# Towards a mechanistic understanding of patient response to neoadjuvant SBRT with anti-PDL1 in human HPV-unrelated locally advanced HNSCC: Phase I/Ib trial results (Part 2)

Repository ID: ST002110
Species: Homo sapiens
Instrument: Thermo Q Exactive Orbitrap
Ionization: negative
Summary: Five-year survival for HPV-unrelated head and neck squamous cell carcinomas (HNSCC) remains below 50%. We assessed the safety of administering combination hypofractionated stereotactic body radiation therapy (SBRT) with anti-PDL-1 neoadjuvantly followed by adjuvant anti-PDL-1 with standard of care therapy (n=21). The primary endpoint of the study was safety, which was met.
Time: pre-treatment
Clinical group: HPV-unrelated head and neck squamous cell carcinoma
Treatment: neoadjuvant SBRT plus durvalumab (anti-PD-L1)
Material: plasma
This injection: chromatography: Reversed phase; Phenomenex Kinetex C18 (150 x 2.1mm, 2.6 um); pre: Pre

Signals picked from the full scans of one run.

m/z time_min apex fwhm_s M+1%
237.053 3.67 1.1e5 18 -
80.024 3.67 1.1e5 43 -
212.093 3.67 1.1e5 38 -
206.046 3.67 1.1e5 44 -
158.059 3.67 1.1e5 41 -
238.084 3.67 1.1e5 38 -
96.019 3.67 1.0e5 5 -
187.025 3.67 1.0e5 43 -
168.043 3.67 1.0e5 44 -
176.057 3.67 1.0e5 50 -
154.040 3.67 1.0e5 44 -
120.043 3.67 1.0e5 38 -
176.020 3.67 1.0e5 38 -
162.066 3.67 1.0e5 38 -
248.069 3.67 9.9e4 38 -
148.038 3.67 9.6e4 45 -
216.052 3.67 9.4e4 38 -
77.013 3.67 9.0e4 21 -
126.030 3.67 8.4e4 38 -
239.105 3.67 8.2e4 34 -
200.021 3.67 7.9e4 44 -
201.041 3.67 7.9e4 37 -
179.056 3.67 7.8e4 50 -
241.084 3.67 7.7e4 43 -
205.072 3.67 7.5e4 38 -
195.067 3.67 7.2e4 7 -
226.073 3.67 7.1e4 41 -
212.045 3.67 6.6e4 7 -
264.064 3.67 6.4e4 18 -
212.068 3.67 6.3e4 43 -
222.078 3.67 6.3e4 44 -
176.045 3.67 6.2e4 18 -
140.012 3.67 6.2e4 43 -
150.017 3.67 6.0e4 37 -
266.116 3.67 5.9e4 44 -
165.077 3.67 5.6e4 17 -
246.053 3.67 5.4e4 43 -
119.007 3.67 5.3e4 36 -
216.088 3.67 5.2e4 8 -
189.028 3.67 5.1e4 40 -
195.054 3.67 5.1e4 43 -
204.088 3.67 5.0e4 17 -
149.034 3.67 5.0e4 44 -
187.045 3.67 4.9e4 46 -
174.005 3.67 4.9e4 6 -
275.080 3.67 4.9e4 37 -
251.105 3.67 4.7e4 45 -
122.022 3.67 4.7e4 9 -
137.009 3.67 4.3e4 5 -
125.009 3.67 4.3e4 7 -
178.061 3.67 4.3e4 36 -
193.051 3.67 4.2e4 8 -
124.998 3.67 4.2e4 5 -
100.003 3.67 4.2e4 34 -
243.100 3.67 4.1e4 27 -
238.073 3.67 4.1e4 3 -
231.042 3.67 4.0e4 7 -
215.104 3.67 3.9e4 14 -
226.061 3.67 3.6e4 5 -
278.116 3.67 3.6e4 15 -
164.057 3.67 3.6e4 4 -
247.048 3.67 3.5e4 6 -
197.070 3.67 3.5e4 5 -
168.056 3.67 3.4e4 3 -
221.045 3.67 3.1e4 4 -
256.059 3.67 3.1e4 6 -
150.066 3.68 1.3e5 16 -
148.062 3.68 1.3e5 7 -
224.057 3.68 9.2e4 38 -
115.014 3.68 9.0e4 15 -
105.008 3.68 8.5e4 5 -
229.084 3.68 6.7e4 38 -
251.068 3.68 6.4e4 37 -
162.017 3.68 4.7e4 46 -
216.853 3.68 3.8e4 2 -
166.040 3.68 3.6e4 8 -
203.068 3.68 3.5e4 4 -
279.075 3.68 3.4e4 5 -
276.100 3.68 3.4e4 5 -
268.095 3.68 3.3e4 3 -
214.048 3.68 3.1e4 3 -
235.073 3.68 1.0e5 50 -
169.034 3.68 5.3e4 43 -
249.053 3.68 4.9e4 43 -
228.063 3.70 3.0e4 3 -
567.535 3.70 1.6e5 2 38
329.269 3.70 1.4e5 3 -
319.241 3.70 5.0e4 2 -
613.559 3.70 5.0e4 3 -
380.255 3.70 4.0e4 3 -
279.111 3.71 2.6e4 2 -
236.032 3.71 2.3e4 2 -
126.008 3.72 4.4e4 49 -
127.016 3.72 3.9e4 5 -
172.014 3.72 2.7e4 3 -
379.252 3.73 1.5e5 5 -
405.268 3.76 5.2e4 2 -
816.532 3.76 4.6e4 3 -
636.261 3.76 4.6e4 3 -
510.364 3.76 1.9e4 2 -
554.302 3.76 1.6e5 2 25
88.003 3.76 1.5e5 3 -
376.297 3.76 8.9e4 4 -
351.203 3.76 8.2e4 2 -
852.576 3.76 7.7e4 3 51
766.540 3.76 7.6e4 3 66
632.318 3.76 6.6e4 2 -
588.330 3.76 5.7e4 3 -
116.034 3.76 5.6e4 3 -
538.315 3.76 5.4e4 3 -
533.406 3.76 4.7e4 4 -
478.294 3.76 4.3e4 3 -
102.018 3.76 4.0e4 3 -
810.530 3.76 3.9e4 2 -
850.560 3.76 3.8e4 2 -
750.545 3.76 3.8e4 2 -
789.613 3.76 3.4e4 2 -
504.309 3.76 3.2e4 2 -
365.218 3.76 3.1e4 3 -
776.545 3.76 2.9e4 2 -
130.956 3.76 2.9e4 2 -
305.197 3.76 2.7e4 4 -
802.560 3.76 2.7e4 2 -
800.545 3.76 2.2e4 2 -
449.294 3.76 2.1e4 2 -
742.539 3.76 2.1e4 2 -
778.558 3.76 2.0e4 2 -
870.624 3.76 1.9e4 2 -
818.592 3.77 1.7e5 3 55
102.955 3.77 1.4e5 2 -
134.046 3.77 1.4e5 2 -
154.946 3.77 1.3e5 6 -
844.608 3.77 1.3e5 3 52
788.546 3.77 1.1e5 3 43
857.675 3.77 7.8e4 3 62
885.550 3.77 6.9e4 2 39
745.550 3.77 6.9e4 3 41
156.942 3.77 5.5e4 5 -
866.592 3.77 5.2e4 2 61
134.864 3.77 5.0e4 2 -
759.566 3.77 4.9e4 3 43
871.691 3.77 4.8e4 2 72
452.278 3.77 4.6e4 2 -
775.598 3.77 4.4e4 3 63
275.054 3.77 4.3e4 5 -
602.347 3.77 4.1e4 2 -
552.331 3.77 4.0e4 3 -
843.660 3.77 3.7e4 2 -
803.629 3.77 3.1e4 2 -
856.607 3.77 3.0e4 2 -
476.278 3.77 3.0e4 3 -
829.645 3.77 2.9e4 2 -
500.278 3.77 2.8e4 2 -
136.862 3.77 2.8e4 2 -
814.560 3.77 2.6e4 2 -
282.252 3.77 2.5e4 6 -
225.186 3.77 2.4e4 2 -
174.886 3.77 2.3e4 3 -
861.550 3.77 2.1e4 2 -
480.309 3.77 1.9e4 2 -
831.657 3.77 1.9e4 2 -
341.109 3.77 1.9e4 3 -
273.134 3.77 1.8e4 5 -
135.066 3.77 1.5e5 1 -
208.934 3.77 1.4e5 2 -
142.974 3.77 1.4e5 2 -
192.911 3.77 1.3e5 2 -
160.910 3.77 1.3e5 2 -
100.003 3.77 1.3e5 2 -
161.082 3.77 1.2e5 2 -
160.934 3.77 1.2e5 2 -
108.055 3.77 1.0e5 3 -
210.930 3.77 1.0e5 2 -
146.071 3.77 1.0e5 11 -
288.778 3.77 1.0e5 2 -
148.062 3.77 1.0e5 2 -
128.958 3.77 1.0e5 2 -
134.071 3.77 9.6e4 3 -
115.002 3.77 9.1e4 2 -
213.089 3.77 8.9e4 3 -
99.924 3.77 8.8e4 2 -
132.867 3.77 8.5e4 2 -
172.062 3.77 8.4e4 3 -
175.062 3.77 8.1e4 2 -
234.975 3.77 8.0e4 2 -
162.077 3.77 7.9e4 2 -
96.055 3.77 7.8e4 3 -
200.093 3.77 7.8e4 2 -
149.082 3.77 6.9e4 3 -
482.254 3.77 6.5e4 2 62
84.008 3.77 5.8e4 3 -
215.104 3.77 5.7e4 2 -
135.970 3.77 5.6e4 1 -
177.077 3.77 5.6e4 2 -
101.932 3.77 5.4e4 1 -
174.078 3.77 5.2e4 2 -
232.924 3.77 5.1e4 2 -
341.999 3.77 4.8e4 3 -
248.973 3.77 4.8e4 2 -
156.056 3.77 4.1e4 4 -
92.927 3.77 3.7e4 2 -
288.998 3.77 3.5e4 3 -
215.092 3.77 3.5e4 3 -
137.023 3.77 3.5e4 3 -
526.351 3.77 3.3e4 3 -
184.915 3.77 3.2e4 1 -
864.575 3.77 3.1e4 3 -
191.093 3.77 3.0e4 4 -
279.233 3.77 3.0e4 5 -
164.082 3.77 2.8e4 9 -
199.097 3.77 2.8e4 3 -
869.676 3.77 2.7e4 2 -
719.535 3.77 2.5e4 3 -
253.217 3.77 2.5e4 9 -
175.097 3.77 2.3e4 6 -
231.937 3.77 2.2e4 3 -
122.071 3.77 2.2e4 6 -
540.367 3.77 2.2e4 2 -
817.644 3.77 1.8e4 2 -
259.119 3.77 1.5e4 2 -
174.953 3.78 1.3e5 3 -
202.987 3.78 1.2e5 2 -
253.809 3.78 1.2e5 3 -
199.896 3.78 1.2e5 1 -
217.002 3.78 1.1e5 2 -
241.144 3.78 1.1e5 2 -
277.874 3.78 1.1e5 1 -
165.018 3.78 1.1e5 3 -
295.807 3.78 1.1e5 4 -
171.102 3.78 1.0e5 5 -
125.899 3.78 8.6e4 2 -
137.891 3.78 8.3e4 2 -
352.856 3.78 7.4e4 1 -
188.971 3.78 7.2e4 2 -
211.921 3.78 6.9e4 2 -
212.926 3.78 6.2e4 2 -
201.025 3.78 6.2e4 2 -
201.112 3.78 6.0e4 3 -
171.946 3.78 5.3e4 2 -
234.920 3.78 5.0e4 4 -
187.009 3.78 4.7e4 2 -
299.802 3.78 4.5e4 3 -
315.181 3.78 4.0e4 1 -
554.346 3.78 3.2e4 3 -
161.913 3.78 3.0e4 2 -
138.018 3.78 2.6e4 3 -
229.108 3.78 2.4e4 5 -
290.776 3.78 2.3e4 3 -
231.087 3.78 2.1e4 1 -
243.123 3.78 1.9e4 3 -
98.974 3.78 1.5e4 2 -
242.176 3.79 1.4e5 2 -
243.160 3.79 1.1e5 1 -
281.248 3.79 9.3e4 6 -
180.940 3.79 8.9e4 2 -
221.121 3.79 8.3e4 11 -
73.028 3.79 7.8e4 11 -
125.899 3.79 7.5e4 4 -
278.870 3.79 7.4e4 5 -
131.070 3.79 6.4e4 4 -
240.160 3.79 6.2e4 1 -
215.128 3.79 5.5e4 3 -
290.903 3.79 4.7e4 3 -
229.144 3.79 4.6e4 4 -
185.117 3.79 3.9e4 3 -
240.907 3.79 3.9e4 7 -
351.997 3.79 3.7e4 5 -
259.155 3.79 3.2e4 5 -
88.039 3.79 3.1e4 3 -
352.997 3.79 3.1e4 5 -
152.045 3.79 3.0e4 3 -
257.176 3.79 3.0e4 4 -
189.112 3.79 3.0e4 5 -
199.170 3.79 2.9e4 13 -
131.016 3.79 2.2e4 3 -
227.128 3.79 2.1e4 3 -
552.367 3.79 2.0e4 2 -
301.202 3.79 1.9e4 4 -
257.139 3.79 1.9e4 5 -
183.102 3.79 1.8e4 5 -
123.968 3.79 5.1e4 2 -
142.980 3.79 4.9e4 2 -
203.092 3.79 4.4e4 7 -
227.201 3.79 3.9e4 10 -
269.176 3.79 3.5e4 2 -
241.074 3.79 2.9e4 11 -
199.133 3.79 2.8e4 2 -
231.123 3.79 2.8e4 9 -
273.171 3.79 2.7e4 5 -
271.192 3.79 2.7e4 3 -
124.965 3.79 2.6e4 2 -
245.139 3.79 2.5e4 5 -
237.915 3.79 2.5e4 4 -
353.995 3.79 1.9e4 2 -
354.993 3.79 1.6e4 3 -
215.009 3.80 1.3e5 6 -
283.191 3.80 1.1e5 2 -
282.207 3.80 9.5e4 2 -
540.331 3.80 5.6e4 5 31
112.936 3.80 4.7e4 4 -
285.207 3.80 3.7e4 4 -
293.176 3.80 2.5e4 2 -
236.916 3.81 1.6e5 4 -
348.997 3.81 9.4e4 5 -
172.997 3.81 5.6e4 5 -
303.145 3.81 5.2e4 5 -
526.315 3.81 4.6e4 5 -
964.591 3.81 4.4e4 2 -
161.889 3.81 3.8e4 4 -
964.703 3.81 3.8e4 2 -
215.165 3.81 3.4e4 5 -
173.995 3.81 2.4e4 5 -
270.812 3.81 2.2e4 8 -
163.889 3.81 2.2e4 6 -
287.222 3.81 1.7e4 5 -
306.960 3.81 1.7e4 10 -
221.066 3.81 1.7e4 13 -
76.968 3.81 1.3e5 17 -
187.133 3.81 1.2e5 4 -
173.117 3.81 1.0e5 5 -
299.099 3.81 8.2e4 11 -
201.149 3.81 6.0e4 5 -
164.888 3.81 5.9e4 4 -
159.102 3.81 5.8e4 5 -
202.902 3.81 4.1e4 9 -
145.086 3.81 4.0e4 5 -
156.996 3.81 4.0e4 5 -
162.887 3.81 3.6e4 4 -
198.905 3.81 3.5e4 10 -
203.128 3.81 3.3e4 5 -
130.086 3.81 3.2e4 5 -
217.108 3.81 2.2e4 6 -
245.175 3.81 2.2e4 6 -
118.941 3.81 2.1e4 6 -
227.165 3.81 2.0e4 2 -
294.812 3.81 1.7e4 6 -
240.081 3.81 1.6e4 13 -
213.185 3.81 1.3e4 3 -
97.974 3.81 1.3e4 2 -
285.989 3.82 1.2e5 5 -
201.904 3.82 4.0e4 11 -
964.647 3.82 3.0e4 2 -
145.031 3.82 3.0e4 6 -
166.890 3.82 2.3e4 5 -
241.217 3.82 2.1e4 13 -
259.191 3.82 1.7e4 5 -
243.196 3.82 1.7e4 4 -
158.126 3.82 1.6e4 11 -
401.291 3.82 1.5e4 2 -
162.019 3.82 1.4e4 21 -
238.911 3.83 1.3e5 5 -
584.357 3.83 7.7e4 6 -
204.903 3.83 5.8e4 9 -
580.326 3.83 5.1e4 5 29
217.144 3.83 3.7e4 4 -
376.226 3.83 3.3e4 4 -
271.228 3.83 2.8e4 6 -
316.890 3.83 2.8e4 10 -
229.180 3.83 2.5e4 6 -
239.911 3.83 2.1e4 4 -
200.903 3.83 2.1e4 4 -
287.186 3.83 2.0e4 3 -
558.333 3.83 2.0e4 5 -
820.570 3.83 1.6e4 3 -
178.944 3.83 1.2e5 7 -
199.896 3.83 1.0e5 4 -
171.138 3.83 6.1e4 6 -
231.160 3.83 4.1e4 5 -
346.056 3.83 2.7e4 9 -
156.000 3.83 2.0e4 12 -
99.970 3.83 1.7e4 5 -
763.559 3.83 1.6e4 3 -
279.870 3.83 1.5e4 3 -
275.879 3.83 1.4e4 2 -
256.820 3.83 1.3e4 12 -
164.010 3.84 4.3e4 12 -
203.904 3.84 2.3e4 8 -
206.905 3.84 2.2e4 8 -
259.819 3.84 1.8e4 11 -
378.241 3.85 1.2e5 6 19
237.871 3.85 1.1e5 21 -
234.872 3.85 1.1e5 21 -
242.872 3.85 7.3e4 14 -
239.871 3.85 6.7e4 14 -
236.870 3.85 6.4e4 15 -
585.361 3.85 3.4e4 4 -
345.002 3.85 2.3e4 8 -
604.362 3.85 2.2e4 4 -
160.062 3.85 2.0e4 10 -
842.553 3.85 2.0e4 5 -
123.066 3.85 1.7e4 8 -
216.013 3.85 1.6e4 5 -
149.082 3.85 1.6e4 3 -
171.946 3.85 1.6e4 5 -
640.292 3.85 1.6e4 3 -
437.267 3.85 1.3e4 4 -
238.870 3.85 1.2e5 15 -
590.346 3.85 3.4e4 5 -
158.992 3.85 1.9e4 5 -
310.854 3.87 1.9e4 9 -
